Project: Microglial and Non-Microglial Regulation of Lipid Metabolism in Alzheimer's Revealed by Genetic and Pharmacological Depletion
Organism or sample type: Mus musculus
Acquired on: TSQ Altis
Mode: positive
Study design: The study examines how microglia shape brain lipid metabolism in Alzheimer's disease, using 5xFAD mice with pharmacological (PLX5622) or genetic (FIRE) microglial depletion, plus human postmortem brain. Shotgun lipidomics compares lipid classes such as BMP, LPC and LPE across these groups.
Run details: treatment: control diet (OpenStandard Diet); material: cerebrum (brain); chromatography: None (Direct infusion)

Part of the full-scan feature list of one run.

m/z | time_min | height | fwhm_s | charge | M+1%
857.7 | 0.03 | 2.5e6 | 4 | - | -
859.7 | 0.03 | 7.0e5 | 8 | - | -
852.7 | 0.08 | 1.3e6 | 4 | - | -
854.7 | 0.08 | 1.1e6 | 7 | - | -
979.1 | 0.12 | 3.1e5 | 12 | - | -
665.1 | 0.12 | 2.3e5 | 10 | - | -
955.4 | 0.12 | 2.2e5 | 6 | - | -
830.9 | 0.13 | 3.3e5 | 9 | - | -
905.2 | 0.13 | 2.1e5 | 8 | - | -
586.6 | 0.15 | 3.4e5 | 7 | - | -
940.9 | 0.17 | 3.3e5 | 9 | - | -
996.2 | 0.17 | 2.2e5 | 11 | - | -
610.1 | 0.17 | 1.8e5 | 7 | - | -
964.3 | 0.17 | 1.3e5 | 8 | - | -
612.1 | 0.18 | 1.6e5 | 8 | - | -
803.2 | 0.20 | 2.7e5 | 6 | - | -
983.4 | 0.20 | 2.7e5 | 15 | - | -
684.5 | 0.23 | 5.9e5 | 4 | - | -
936.9 | 0.23 | 2.1e5 | 11 | - | -
851.9 | 0.25 | 3.3e5 | 5 | - | -
555.6 | 0.25 | 1.7e5 | 6 | - | -
961.7 | 0.27 | 2.1e5 | 11 | - | -
845.2 | 0.27 | 1.6e5 | 12 | - | -
993.9 | 0.28 | 2.6e5 | 27 | - | -
934.2 | 0.28 | 2.1e5 | 12 | - | -
557.0 | 0.28 | 1.7e5 | 14 | - | -
829.9 | 0.30 | 4.4e5 | 8 | - | -
933.4 | 0.30 | 2.2e5 | 9 | - | -
543.9 | 0.30 | 2.0e5 | 10 | - | -
836.7 | 0.32 | 1.5e6 | 4 | - | -
939.1 | 0.32 | 2.5e5 | 13 | - | -
521.6 | 0.32 | 1.6e5 | 13 | - | -
638.0 | 0.33 | 1.6e5 | 6 | - | -
622.0 | 0.33 | 1.3e5 | 10 | - | -
901.8 | 0.35 | 7.6e5 | 6 | - | -
965.5 | 0.35 | 2.2e5 | 7 | - | -
873.4 | 0.37 | 1.8e5 | 5 | - | -
663.5 | 0.38 | 3.5e5 | 279 | - | -
979.9 | 0.38 | 2.6e5 | 21 | - | -
524.3 | 0.38 | 2.2e5 | 9 | - | -
930.0 | 0.38 | 2.2e5 | 13 | - | -
651.5 | 0.40 | 4.8e5 | 9 | - | -
993.6 | 0.40 | 3.3e5 | 8 | 1 | 71
998.2 | 0.40 | 2.6e5 | 15 | - | -
554.4 | 0.40 | 2.3e5 | 55 | - | -
563.9 | 0.40 | 1.7e5 | 14 | - | -
712.6 | 0.42 | 2.5e5 | 25 | - | -
667.0 | 0.42 | 2.1e5 | 23 | - | -
930.9 | 0.42 | 2.1e5 | 17 | - | -
988.2 | 0.42 | 1.8e5 | 10 | - | -
542.2 | 0.42 | 1.4e5 | 33 | - | -
835.3 | 0.43 | 3.4e5 | 10 | - | -
872.9 | 0.43 | 2.6e5 | 10 | - | -
902.5 | 0.43 | 2.3e5 | 17 | - | -
639.0 | 0.43 | 1.9e5 | 9 | - | -
690.6 | 0.45 | 4.3e5 | 6 | - | -
607.4 | 0.45 | 2.5e5 | 316 | - | -
935.9 | 0.45 | 2.3e5 | 9 | - | -
831.9 | 0.45 | 2.3e5 | 9 | - | -
984.8 | 0.45 | 2.3e5 | 24 | - | -
968.4 | 0.45 | 2.0e5 | 10 | - | -
955.3 | 0.45 | 2.0e5 | 16 | - | -
565.1 | 0.45 | 1.9e5 | 5 | - | -
568.4 | 0.47 | 3.7e5 | 16 | - | -
593.8 | 0.47 | 2.7e5 | 5 | - | -
961.9 | 0.47 | 2.7e5 | 23 | - | -
748.9 | 0.47 | 2.6e5 | 22 | - | -
634.9 | 0.47 | 2.3e5 | 19 | - | -
992.9 | 0.47 | 2.1e5 | 10 | - | -
963.2 | 0.47 | 1.8e5 | 19 | - | -
957.2 | 0.47 | 1.7e5 | 8 | - | -
637.7 | 0.47 | 1.5e5 | 8 | - | -
688.2 | 0.50 | 2.8e5 | 11 | - | -
655.3 | 0.50 | 2.7e5 | 289 | - | -
612.0 | 0.50 | 2.4e5 | 8 | - | -
612.7 | 0.50 | 2.1e5 | 10 | - | -
635.9 | 0.50 | 1.9e5 | 12 | - | -
964.2 | 0.50 | 1.8e5 | 14 | - | -
555.0 | 0.50 | 1.7e5 | 6 | - | -
986.3 | 0.50 | 1.7e5 | 27 | - | -
936.3 | 0.52 | 2.6e5 | 8 | 1 | 90
677.2 | 0.52 | 2.4e5 | 10 | - | -
640.0 | 0.52 | 2.2e5 | 11 | - | -
965.0 | 0.52 | 2.0e5 | 12 | - | -
678.2 | 0.52 | 1.9e5 | 9 | - | -
553.6 | 0.53 | 4.8e5 | 12 | - | -
583.6 | 0.53 | 4.4e5 | 7 | - | -
933.7 | 0.53 | 4.3e5 | 24 | - | -
650.5 | 0.53 | 3.8e5 | 4 | - | -
971.0 | 0.53 | 3.2e5 | 25 | - | -
845.8 | 0.53 | 2.2e5 | 8 | - | -
610.1 | 0.53 | 1.8e5 | 11 | - | -
711.9 | 0.53 | 1.7e5 | 7 | - | -
595.0 | 0.53 | 1.7e5 | 4 | - | -
582.4 | 0.55 | 2.7e5 | 34 | - | -
900.3 | 0.55 | 2.1e5 | 22 | - | -
606.1 | 0.55 | 2.0e5 | 8 | - | -
726.8 | 0.55 | 1.7e5 | 15 | - | -
546.4 | 0.57 | 9.6e5 | 4 | - | -
635.5 | 0.57 | 3.5e5 | 270 | - | -
567.0 | 0.57 | 2.4e5 | 15 | - | -
995.3 | 0.57 | 1.9e5 | 14 | - | -
930.8 | 0.58 | 3.4e5 | 11 | - | -
980.9 | 0.58 | 2.4e5 | 28 | - | -
970.3 | 0.58 | 1.6e5 | 9 | - | -
649.1 | 0.60 | 2.5e5 | 11 | - | -
823.0 | 0.60 | 2.4e5 | 11 | - | -
962.7 | 0.62 | 2.2e5 | 299 | - | -
846.4 | 0.63 | 2.6e5 | 8 | 1 | 71
505.3 | 0.65 | 9.1e5 | 5 | 1 | 37
989.9 | 0.65 | 3.4e5 | 279 | 1 | 93
609.4 | 0.65 | 3.3e5 | 16 | - | -
726.6 | 0.65 | 2.8e5 | 302 | - | -
999.4 | 0.65 | 2.7e5 | 26 | - | -
961.0 | 0.65 | 2.1e5 | 7 | - | -
986.8 | 0.65 | 2.1e5 | 30 | - | -
711.5 | 0.67 | 3.6e5 | 275 | - | -
958.9 | 0.67 | 3.1e5 | 22 | - | -
876.7 | 0.67 | 2.3e5 | 292 | - | -
966.7 | 0.67 | 2.1e5 | 29 | - | -
556.9 | 0.67 | 2.1e5 | 12 | - | -
511.7 | 0.67 | 1.6e5 | 7 | - | -
572.5 | 0.68 | 6.9e5 | 5 | - | -
534.9 | 0.68 | 3.1e5 | 13 | - | -
593.5 | 0.68 | 3.0e5 | 12 | - | -
973.5 | 0.68 | 2.2e5 | 9 | - | -
953.5 | 0.68 | 2.1e5 | 20 | - | -
935.7 | 0.70 | 2.7e5 | 270 | - | -
877.5 | 0.70 | 2.5e5 | 8 | - | -
989.1 | 0.70 | 2.5e5 | 9 | - | -
562.7 | 0.70 | 2.4e5 | 21 | - | -
675.1 | 0.72 | 4.0e5 | 6 | 1 | 48
559.7 | 0.72 | 3.6e5 | 9 | - | -
525.8 | 0.72 | 2.8e5 | 13 | - | -
987.8 | 0.72 | 2.4e5 | 280 | - | -
979.3 | 0.72 | 2.1e5 | 267 | - | -
975.2 | 0.72 | 2.0e5 | 262 | - | -
504.4 | 0.73 | 4.3e5 | 6 | - | -
971.5 | 0.73 | 3.2e5 | 8 | - | -
957.8 | 0.73 | 2.5e5 | 33 | - | -
544.5 | 0.73 | 2.2e5 | 32 | - | -
988.4 | 0.73 | 2.0e5 | 10 | - | -
608.8 | 0.73 | 2.0e5 | 4 | - | -
539.9 | 0.73 | 1.0e5 | 12 | - | -
985.8 | 0.75 | 2.5e5 | 36 | - | -
980.1 | 0.75 | 2.5e5 | 13 | 1 | 79
983.9 | 0.75 | 2.5e5 | 262 | - | -
933.0 | 0.75 | 2.3e5 | 24 | - | -
523.3 | 0.77 | 5.8e5 | 9 | - | -
652.0 | 0.77 | 1.7e5 | 7 | - | -
568.7 | 0.77 | 1.1e5 | 9 | - | -
565.4 | 0.78 | 7.2e5 | 4 | - | -
564.7 | 0.78 | 3.7e5 | 13 | - | -
942.1 | 0.78 | 3.2e5 | 7 | - | -
825.0 | 0.78 | 2.9e5 | 4 | - | -
874.1 | 0.78 | 2.3e5 | 22 | - | -
902.3 | 0.78 | 1.9e5 | 6 | - | -
944.7 | 0.80 | 2.7e5 | 263 | - | -
982.4 | 0.80 | 2.2e5 | 22 | - | -
990.7 | 0.80 | 2.2e5 | 302 | - | -
846.1 | 0.80 | 2.0e5 | 8 | - | -
528.6 | 0.80 | 1.4e5 | 21 | - | -
965.9 | 0.82 | 2.6e5 | 287 | - | -
508.7 | 0.82 | 2.4e5 | 12 | - | -
963.3 | 0.82 | 2.2e5 | 10 | - | -
634.9 | 0.82 | 1.8e5 | 8 | - | -
929.1 | 0.82 | 1.7e5 | 255 | - | -
621.4 | 0.83 | 5.4e5 | 24 | - | -
989.2 | 0.83 | 2.3e5 | 256 | - | -
549.7 | 0.83 | 2.1e5 | 12 | - | -
939.2 | 0.83 | 1.9e5 | 6 | - | -
612.7 | 0.83 | 1.4e5 | 14 | - | -
649.5 | 0.85 | 3.7e5 | 273 | - | -
524.3 | 0.85 | 3.5e5 | 4 | - | -
725.9 | 0.85 | 2.7e5 | 10 | - | -
944.9 | 0.85 | 2.4e5 | 259 | - | -
878.9 | 0.85 | 2.2e5 | 12 | 1 | 62
937.2 | 0.85 | 1.9e5 | 15 | - | -
555.7 | 0.85 | 1.5e5 | 14 | - | -
981.8 | 0.87 | 2.9e5 | 294 | - | -
980.5 | 0.87 | 2.5e5 | 263 | - | -
992.0 | 0.87 | 2.3e5 | 265 | 1 | 90
965.6 | 0.87 | 2.3e5 | 265 | - | -
987.0 | 0.87 | 2.2e5 | 257 | - | -
556.8 | 0.87 | 2.1e5 | 6 | - | -
876.2 | 0.87 | 1.7e5 | 8 | - | -
824.6 | 0.89 | 6.2e5 | 10 | - | -
581.9 | 0.89 | 4.1e5 | 8 | 1 | 50
823.9 | 0.89 | 3.8e5 | 252 | - | -
553.2 | 0.89 | 3.1e5 | 10 | - | -
953.6 | 0.89 | 2.6e5 | 262 | - | -
997.3 | 0.89 | 2.5e5 | 23 | - | -
721.1 | 0.89 | 2.1e5 | 260 | - | -
934.2 | 0.89 | 2.1e5 | 12 | - | -
860.1 | 0.89 | 1.8e5 | 11 | - | -
611.0 | 0.89 | 1.7e5 | 8 | - | -
538.7 | 0.89 | 1.3e5 | 7 | - | -
733.5 | 0.90 | 9.0e5 | 4 | - | -
732.5 | 0.90 | 6.1e5 | 13 | - | -
874.7 | 0.90 | 4.4e5 | 7 | - | -
